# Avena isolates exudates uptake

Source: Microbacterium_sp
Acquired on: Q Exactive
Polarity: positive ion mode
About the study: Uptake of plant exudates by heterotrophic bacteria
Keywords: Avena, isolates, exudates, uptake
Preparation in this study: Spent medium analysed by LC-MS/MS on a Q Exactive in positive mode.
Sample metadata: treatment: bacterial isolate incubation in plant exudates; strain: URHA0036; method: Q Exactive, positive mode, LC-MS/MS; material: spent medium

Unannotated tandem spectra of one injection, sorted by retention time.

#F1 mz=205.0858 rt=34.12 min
57.0707 : 146
66.0354 : 28
116.0534 : 143
149.0234 : 1000

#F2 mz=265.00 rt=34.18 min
52.0202 : 48
57.0239 : 52
109.1358 : 66
193.2135 : 61
223.9767 : 385
241.9877 : 1000
256.0044 : 269
265.0034 : 997

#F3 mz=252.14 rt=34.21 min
98.9847 : 1000
104.1076 : 564
132.9753 : 79
180.7791 : 72
212.8444 : 79
241.9873 : 114

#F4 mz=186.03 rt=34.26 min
88.0223 : 585
96.8791 : 32
97.8587 : 31
97.8938 : 33
120.0769 : 38
134.9754 : 34
163.0184 : 1000
181.0292 : 780

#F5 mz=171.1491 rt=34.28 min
55.0554 : 18
72.0453 : 439
83.0862 : 103
89.0717 : 825
171.1495 : 1000

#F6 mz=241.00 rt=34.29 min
118.9744 : 49
213.9915 : 138
236.0606 : 77
241.0039 : 1000

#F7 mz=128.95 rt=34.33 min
55.0552 : 147
62.9826 : 334
83.0865 : 36
128.9539 : 1000

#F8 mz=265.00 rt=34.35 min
51.0122 : 38
105.0565 : 43
109.8748 : 48
117.8963 : 44
133.9030 : 49
223.9773 : 300
241.9876 : 1000
256.0035 : 226
265.0039 : 663

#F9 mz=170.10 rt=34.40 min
63.9655 : 30
72.0453 : 401
89.0716 : 898
170.0966 : 1000

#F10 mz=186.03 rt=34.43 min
83.0865 : 46
88.0222 : 561
105.0487 : 37
135.1753 : 33
139.0175 : 39
142.0685 : 36
163.0183 : 1000
181.0287 : 852

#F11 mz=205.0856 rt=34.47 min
57.0708 : 139
100.9376 : 32
116.0534 : 165
149.0236 : 1000

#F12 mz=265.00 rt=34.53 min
52.8965 : 47
72.8877 : 54
84.9083 : 67
223.9763 : 329
227.8013 : 58
227.9869 : 61
241.9875 : 1000
256.0032 : 311
265.0040 : 594

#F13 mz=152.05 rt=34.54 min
58.0662 : 201
59.0740 : 319
73.8923 : 16
87.8858 : 19
152.0476 : 1000

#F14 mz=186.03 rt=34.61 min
63.0265 : 38
74.9517 : 35
83.0866 : 54
88.0223 : 793
91.0378 : 44
135.8817 : 43
144.8230 : 36
163.0184 : 1000
181.0290 : 827

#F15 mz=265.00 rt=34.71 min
57.9071 : 49
223.9761 : 269
241.9877 : 1000
256.0030 : 128
265.0034 : 793

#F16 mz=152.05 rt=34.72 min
58.0661 : 202
59.0739 : 239
93.0706 : 15
152.0476 : 1000

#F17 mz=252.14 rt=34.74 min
98.9850 : 1000
104.1076 : 637
241.9863 : 100

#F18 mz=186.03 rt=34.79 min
83.0864 : 54
88.0224 : 734
90.0622 : 56
110.8894 : 47
163.0184 : 1000
181.0288 : 876

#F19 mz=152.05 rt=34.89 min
58.0661 : 169
59.0740 : 235
93.0712 : 16
107.0858 : 24
152.0476 : 1000

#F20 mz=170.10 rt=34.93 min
72.0452 : 316
89.0718 : 704
103.8652 : 38
148.9793 : 39
170.0968 : 1000

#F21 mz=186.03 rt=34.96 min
83.0867 : 63
88.0223 : 678
106.8668 : 40
163.0184 : 1000
181.0289 : 980

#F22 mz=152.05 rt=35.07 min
58.0661 : 192
59.0740 : 245
152.0475 : 1000

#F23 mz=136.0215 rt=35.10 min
81.0708 : 111
85.9327 : 42
95.0862 : 175
126.9572 : 48
136.0217 : 1000

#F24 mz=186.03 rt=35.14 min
83.0863 : 66
88.0222 : 746
142.8385 : 44
163.0184 : 1000
181.0287 : 805

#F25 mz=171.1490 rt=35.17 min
72.0453 : 423
83.0863 : 97
89.0717 : 769
171.1494 : 1000

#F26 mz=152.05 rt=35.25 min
53.9737 : 15
58.0661 : 198
59.0739 : 255
107.0857 : 29
152.0475 : 1000

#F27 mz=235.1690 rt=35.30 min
128.9539 : 247
189.8700 : 65
235.1692 : 1000

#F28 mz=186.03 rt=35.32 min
69.9154 : 40
83.0861 : 85
88.0222 : 763
130.9385 : 62
163.0185 : 1000
181.0290 : 787

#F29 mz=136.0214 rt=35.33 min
81.0706 : 120
95.0864 : 59
131.0122 : 52
136.0218 : 1000

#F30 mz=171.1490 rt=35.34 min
72.0452 : 462
83.0862 : 50
89.0717 : 847
171.1494 : 1000
